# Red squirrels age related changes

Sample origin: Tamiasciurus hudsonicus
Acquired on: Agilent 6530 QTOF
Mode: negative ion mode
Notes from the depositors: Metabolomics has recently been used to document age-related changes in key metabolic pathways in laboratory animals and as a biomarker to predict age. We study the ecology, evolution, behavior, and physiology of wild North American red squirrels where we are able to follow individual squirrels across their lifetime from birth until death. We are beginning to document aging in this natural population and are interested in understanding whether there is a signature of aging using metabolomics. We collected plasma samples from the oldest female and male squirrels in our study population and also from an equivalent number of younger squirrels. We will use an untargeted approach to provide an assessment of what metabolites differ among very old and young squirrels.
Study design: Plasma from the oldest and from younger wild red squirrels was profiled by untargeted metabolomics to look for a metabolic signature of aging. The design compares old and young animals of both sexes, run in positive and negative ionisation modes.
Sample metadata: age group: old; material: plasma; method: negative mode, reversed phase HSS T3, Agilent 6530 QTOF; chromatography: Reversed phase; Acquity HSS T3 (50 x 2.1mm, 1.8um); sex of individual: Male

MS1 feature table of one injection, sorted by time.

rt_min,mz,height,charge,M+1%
11.78,507.224,2.5e3,1,27
11.79,259.061,8.4e3,1,18
11.80,273.170,5.0e3,1,16
11.82,409.170,2.2e3,-,-
11.84,341.125,3.6e3,1,25
11.88,185.117,1.8e3,-,-
11.91,227.091,2.8e3,-,-
11.93,495.151,5.4e3,1,28
11.93,229.108,4.2e3,1,16
11.94,413.148,1.7e3,-,-
11.95,265.106,2.2e3,-,-
11.96,233.067,2.0e3,-,-
11.98,245.139,9.1e3,1,15
11.98,259.061,7.7e3,1,17
11.98,593.227,1.1e4,1,31
11.99,545.259,1.7e3,1,31
12.00,309.145,1.7e3,-,-
12.02,447.222,2.1e3,1,36
12.02,413.158,2.1e3,1,27
12.03,359.133,6.6e3,-,-
12.03,279.069,2.1e3,-,-
12.03,341.142,1.7e3,-,-
12.04,367.153,5.6e3,1,19
12.05,377.182,1.1e4,1,27
12.06,199.098,2.7e3,-,-
12.07,457.113,2.8e3,1,21
12.07,373.152,1.6e3,1,30
12.08,405.176,3.6e3,1,20
12.10,347.152,5.3e3,1,25
12.12,461.185,3.5e3,1,28
12.13,207.052,2.0e3,-,-
12.14,341.130,2.7e3,1,21
12.19,215.038,1.9e3,-,-
12.20,183.102,1.7e3,-,-
12.22,175.021,2.2e3,-,-
12.23,306.137,1.7e3,-,-
12.23,225.074,3.2e3,-,-
12.24,273.170,8.7e3,1,17
12.24,413.143,5.1e3,1,16
12.24,403.117,2.1e3,-,-
12.25,215.041,2.0e3,-,-
12.27,158.090,4.4e3,1,19
12.27,157.200,1.7e3,-,-
12.28,595.237,4.6e3,1,25
12.29,225.107,6.2e3,1,12
12.32,221.079,3.1e3,1,12
12.34,285.170,3.5e3,1,17
12.34,557.260,2.7e3,1,31
12.39,577.227,2.2e3,1,37
12.42,513.240,1.8e3,1,41
12.43,341.125,5.3e3,1,20
12.44,336.149,5.5e3,1,19
12.44,186.150,5.3e3,1,12
12.44,271.154,2.8e3,-,-
12.44,445.194,2.2e3,-,-
12.46,171.102,2.9e3,-,-
12.46,595.237,2.7e3,1,38
12.47,373.187,6.0e3,1,21
12.49,499.254,1.8e3,1,40
12.50,387.168,3.3e3,1,26
12.53,513.270,4.5e3,1,39
12.54,241.109,2.3e3,1,15
12.54,134.867,2.2e3,-,-
12.55,417.195,9.1e3,1,24
12.57,203.128,1.7e3,-,-
12.59,265.851,1.6e3,-,-
12.61,255.822,3.5e3,-,-
12.61,427.170,2.5e3,-,-
12.62,691.318,8.4e3,1,35
12.62,403.115,5.8e3,1,19
12.62,713.301,2.6e3,1,46
12.62,164.835,2.1e3,-,-
12.63,481.131,2.7e3,1,24
12.63,171.102,2.2e3,-,-
12.63,523.219,2.2e3,1,44
12.63,219.847,2.0e3,-,-
12.63,509.239,6.9e3,1,25
12.64,367.153,3.5e3,1,27
12.65,377.182,6.7e3,1,20
12.66,763.246,2.0e3,-,-
12.67,257.819,3.5e3,-,-
12.67,753.257,1.8e3,-,-
12.68,513.269,4.5e3,1,29
12.68,541.265,4.7e3,1,39
12.70,762.245,3.2e3,2,75
12.71,579.240,1.9e3,1,31
12.71,215.869,1.6e3,-,-
12.72,273.171,5.2e3,1,18
12.73,317.197,3.5e3,1,25
12.76,527.249,8.1e3,1,32
12.76,373.151,2.7e3,-,-
12.77,359.171,3.6e3,-,-
12.78,575.211,3.4e3,1,30
12.78,201.113,3.0e3,-,-
12.78,403.119,1.7e3,-,-
12.80,415.173,1.7e3,1,26
12.81,423.202,5.1e3,1,29
12.81,229.054,3.9e3,1,19
12.82,341.125,7.5e3,1,29
12.82,190.928,2.0e3,-,-
